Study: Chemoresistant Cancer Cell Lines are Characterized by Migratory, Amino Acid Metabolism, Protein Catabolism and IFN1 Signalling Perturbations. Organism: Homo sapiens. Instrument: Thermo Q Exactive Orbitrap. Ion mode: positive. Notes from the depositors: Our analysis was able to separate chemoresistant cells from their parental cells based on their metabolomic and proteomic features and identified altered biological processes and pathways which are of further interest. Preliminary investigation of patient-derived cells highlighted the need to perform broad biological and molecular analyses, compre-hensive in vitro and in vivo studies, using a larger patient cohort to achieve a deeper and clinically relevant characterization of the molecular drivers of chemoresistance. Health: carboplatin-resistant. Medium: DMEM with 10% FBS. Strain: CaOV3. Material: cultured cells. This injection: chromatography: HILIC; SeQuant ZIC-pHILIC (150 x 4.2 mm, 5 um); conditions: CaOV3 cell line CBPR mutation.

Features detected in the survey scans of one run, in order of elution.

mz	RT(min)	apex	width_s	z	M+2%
144.9728	0.17	1.9e6	5	-	-
475.3260	0.26	2.0e6	4	-	-
146.9962	0.29	1.1e6	14	-	-
144.9613	0.31	2.2e6	12	-	-
146.9592	0.31	1.0e6	19	-	-
144.9872	0.34	5.5e6	35	-	-
146.9854	0.34	2.5e6	72	-	-
144.9636	0.40	1.5e6	25	-	-
144.9665	0.44	1.7e6	6	-	-
233.9241	0.52	9.7e5	8	-	-
146.9683	0.59	1.2e6	15	-	-
144.9665	0.62	1.7e6	8	-	-
144.9732	0.67	1.8e6	20	-	-
145.0065	0.73	1.4e6	7	-	-
145.0022	0.90	2.6e6	5	-	-
147.0004	0.90	1.2e6	14	-	-
144.9871	0.94	5.2e6	8	-	-
144.9635	1.03	1.7e6	12	-	-
144.9666	1.09	1.6e6	26	-	-
146.9683	1.14	1.1e6	9	-	-
145.0022	1.21	2.4e6	16	-	-
144.9601	1.26	2.4e6	10	-	-
146.9683	1.26	1.2e6	5	-	-
145.0012	1.27	2.3e6	9	-	-
146.9997	1.27	1.2e6	17	-	-
145.0059	1.37	1.5e6	5	-	-
146.9581	1.37	1.1e6	17	-	-
144.9379	1.40	1.0e6	80	-	-
144.9344	1.50	8.9e5	34	-	-
144.9728	1.52	1.6e6	15	-	-
145.0293	1.52	1.2e6	113	-	-
146.9682	1.52	1.1e6	22	-	-
146.9854	1.67	2.1e6	9	-	-
144.9634	1.70	2.8e6	7	-	-
145.0049	1.70	2.1e6	10	-	-
146.9611	1.70	1.3e6	7	-	-
147.0034	1.71	9.9e5	6	-	-
144.9379	1.81	1.1e6	27	-	-
146.9684	1.91	1.1e6	7	-	-
145.0011	1.99	2.0e6	28	-	-
144.9349	2.02	1.1e6	74	-	-
146.9852	2.12	2.5e6	9	-	-
144.9632	2.14	1.7e6	12	-	-
144.9668	2.15	1.9e6	33	-	-
146.9996	2.15	9.2e5	23	-	-
141.1137	2.23	1.9e6	80	-	-
145.0046	2.37	2.1e6	5	-	-
144.9633	2.37	2.0e6	9	-	-
145.0302	2.43	8.7e5	17	-	-
144.9728	2.49	2.3e6	50	-	-
144.9598	2.53	1.8e6	16	-	-
145.0269	2.59	1.1e6	70	-	-
128.9535	2.61	1.0e6	44	-	-
145.0052	2.64	1.6e6	11	-	-
373.2334	2.65	3.6e6	104	-	-
144.9382	2.65	1.1e6	51	-	-
680.5736	2.67	1.2e6	6	-	-
145.0298	2.79	9.1e5	24	-	-
351.2503	2.83	1.0e6	10	-	-
144.9870	2.85	5.3e6	7	-	-
145.0013	2.88	2.6e6	18	-	-
146.9998	2.88	1.2e6	13	-	-
144.9607	2.93	1.7e6	12	-	-
374.2364	2.94	9.5e5	9	-	-
213.0990	2.99	2.6e6	11	1	-
144.9667	2.99	1.4e6	5	-	-
860.5422	2.99	1.4e6	8	1	-
862.5564	2.99	1.2e6	7	-	-
838.5579	3.00	4.3e6	7	1	-
814.5584	3.00	3.4e6	8	1	-
836.5419	3.00	2.2e6	7	1	-
682.5745	3.00	1.7e6	16	-	-
520.3560	3.00	1.6e6	5	-	-
214.0909	3.00	1.6e6	11	-	-
884.5413	3.00	1.1e6	8	1	-
339.2903	3.00	8.7e5	5	-	-
792.5738	3.02	3.1e6	8	1	20
570.4734	3.02	2.6e6	8	1	-
840.5717	3.02	2.5e6	7	1	-
764.5413	3.02	2.4e6	7	1	-
812.5433	3.02	2.0e6	9	1	-
766.5572	3.02	2.0e6	5	-	-
864.5722	3.02	1.7e6	8	1	-
842.5868	3.02	1.7e6	7	-	-
677.4189	3.02	1.6e6	5	-	-
810.5272	3.02	1.4e6	7	-	-
651.4040	3.02	1.0e6	6	-	-
819.5919	3.02	9.0e5	8	-	-
788.5429	3.03	4.8e6	8	1	-
790.5582	3.03	4.5e6	10	1	-
475.2973	3.03	3.3e6	6	1	-
816.5751	3.03	3.0e6	10	1	-
904.5891	3.03	3.0e6	8	1	-
762.5264	3.03	2.3e6	8	1	-
684.5718	3.03	1.1e6	16	-	-
863.5618	3.03	1.0e6	8	-	-
844.6019	3.03	9.9e5	8	-	-
906.6051	3.05	3.1e6	8	1	-
786.5252	3.05	1.7e6	7	1	-
577.3675	3.05	1.7e6	7	1	-
760.5112	3.05	1.4e6	8	-	-
588.4839	3.05	1.4e6	8	1	-
1210.8149	3.06	2.9e6	7	1	45
878.5755	3.06	2.1e6	7	1	-
880.5899	3.06	2.1e6	8	1	-
902.5750	3.06	2.1e6	7	1	-
852.5576	3.06	1.6e6	8	-	-
1006.6610	3.06	1.4e6	5	1	-
708.5111	3.08	4.6e6	8	1	-
990.6648	3.08	2.9e6	8	1	-
566.3028	3.08	1.3e6	11	-	-
132.7583	3.08	1.2e6	6	-	-
854.5713	3.08	1.1e6	8	-	-
801.5521	3.09	4.3e6	7	1	23
674.4613	3.09	3.7e6	7	1	-
624.4168	3.09	1.2e6	8	-	-
402.3375	3.11	1.7e6	8	-	-
430.3764	3.11	1.6e6	13	-	-
530.4792	3.11	1.5e6	13	-	-
603.4649	3.11	1.5e6	6	-	-
1048.7700	3.11	1.4e6	5	-	-
480.4055	3.11	1.1e6	6	-	-
607.3890	3.11	1.1e6	5	-	-
487.3348	3.11	1.0e6	5	-	-
660.5777	3.11	8.9e5	9	-	-
586.4386	3.12	5.4e6	10	1	-
618.3128	3.12	4.6e6	7	1	50
436.3427	3.12	4.3e6	9	-	-
839.3388	3.12	3.5e6	14	1	-
610.1839	3.12	3.2e6	7	-	-
419.3154	3.12	2.9e6	7	-	-
558.5091	3.12	2.0e6	20	-	-
612.1824	3.12	1.6e6	8	-	-
724.5271	3.12	1.6e6	16	-	-
504.3601	3.12	1.4e6	8	-	-
401.3257	3.14	2.3e6	13	-	-
842.3405	3.14	1.8e6	20	1	-
536.1664	3.14	1.7e6	9	-	-
87.3994	3.14	1.2e6	4	-	-
170.1183	3.14	1.2e6	7	-	-
537.1678	3.14	1.1e6	6	-	-
1152.7854	3.14	9.6e5	5	-	-
370.3034	3.15	4.5e6	15	-	-
418.3532	3.15	3.5e6	12	1	-
1108.9300	3.15	2.9e6	7	-	-
587.5436	3.15	2.3e6	22	-	-
798.5881	3.15	2.3e6	8	1	-
611.1849	3.15	2.2e6	11	-	-
420.2595	3.15	1.9e6	12	-	-
770.6719	3.15	1.8e6	15	1	-
1104.8333	3.15	1.7e6	6	1	-
427.3697	3.15	1.5e6	9	-	-
352.2929	3.15	1.4e6	14	-	-
190.0501	3.15	1.3e6	12	-	-
121.0286	3.15	1.3e6	8	-	-
551.5037	3.15	1.3e6	12	-	-
432.3680	3.15	1.1e6	6	-	-
610.5391	3.15	1.1e6	7	-	-
126.5625	3.15	8.9e5	5	-	-
647.4593	3.17	5.6e6	14	1	-
1080.8999	3.17	4.7e6	13	-	-
442.3895	3.17	2.9e6	12	1	-
366.3731	3.17	1.9e6	21	-	-
748.5307	3.17	1.8e6	9	-	-
87.5102	3.17	1.1e6	8	-	-
817.5904	3.18	1.8e6	7	-	-
930.2693	3.18	1.7e6	14	-	-
773.5839	3.18	1.0e6	11	-	-
87.3996	3.20	2.9e6	6	-	-
244.1908	3.20	2.6e6	15	-	-
750.5445	3.20	2.5e6	14	-	-
804.5524	3.20	2.2e6	15	1	-
928.2725	3.20	1.2e6	14	-	-
512.4167	3.20	1.2e6	8	-	-
89.8426	3.20	1.0e6	20	-	-
90.0662	3.20	9.1e5	5	-	-
728.5214	3.21	5.0e6	21	-	-
754.5355	3.21	3.7e6	23	1	-
1081.9006	3.21	3.1e6	13	1	-
502.3167	3.21	3.1e6	18	1	-
334.3104	3.21	2.2e6	31	-	-
790.5713	3.21	2.2e6	11	1	-
1079.9013	3.21	2.1e6	17	-	-
150.0269	3.21	1.9e6	23	-	-
743.5863	3.21	1.6e6	5	-	-
778.5322	3.21	1.3e6	13	-	-
87.2872	3.21	1.1e6	6	-	-
841.3373	3.23	3.2e6	22	-	-
226.1803	3.23	3.1e6	22	-	-
774.5598	3.23	2.9e6	14	1	-
820.6154	3.23	2.3e6	21	-	-
696.6482	3.23	2.2e6	14	-	-
748.5427	3.23	2.2e6	14	-	-
341.3053	3.23	1.8e6	23	-	-
830.5664	3.23	1.5e6	9	-	-
304.2481	3.23	1.5e6	12	-	-
532.3852	3.23	1.2e6	20	-	-
838.6278	3.24	2.9e6	15	-	-
766.5730	3.24	2.3e6	27	1	-
404.2364	3.24	1.8e6	11	-	-
